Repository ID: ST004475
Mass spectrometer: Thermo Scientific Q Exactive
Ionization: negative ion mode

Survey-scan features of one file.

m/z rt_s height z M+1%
142.303 360 1.3e5 - -
97.027 360 1.3e5 - -
550.620 360 1.2e5 - -
463.012 361 3.0e5 - -
697.998 361 2.4e5 - -
545.014 361 2.1e5 - -
259.091 361 1.4e5 - -
139.748 361 1.1e5 - -
72.009 361 1.1e5 - -
141.286 361 9.8e4 - -
627.017 362 1.7e5 - -
510.025 362 1.3e5 - -
780.501 362 1.0e5 - -
821.502 362 5.9e4 - -
327.046 362 4.1e4 - -
137.991 362 2.4e5 - -
553.011 362 1.9e5 - -
575.996 362 1.8e5 - -
130.060 362 1.6e5 - -
944.004 362 1.4e5 - -
197.043 362 1.0e5 - -
709.021 362 5.9e4 - -
304.963 362 4.7e4 - -
469.358 363 2.0e5 - -
615.994 363 2.0e5 - -
493.993 363 1.5e5 - -
926.965 363 6.3e4 - -
365.031 363 1.9e5 - -
428.022 363 1.7e5 - -
447.034 363 1.7e5 - -
346.260 363 1.2e5 - -
750.980 363 1.2e5 - -
113.993 363 1.1e5 - -
709.978 363 1.1e5 - -
131.091 363 9.5e4 - -
404.003 363 4.3e4 - -
698.499 363 4.3e4 - -
668.976 364 8.1e4 - -
143.071 364 1.9e5 - -
164.072 364 1.3e5 - -
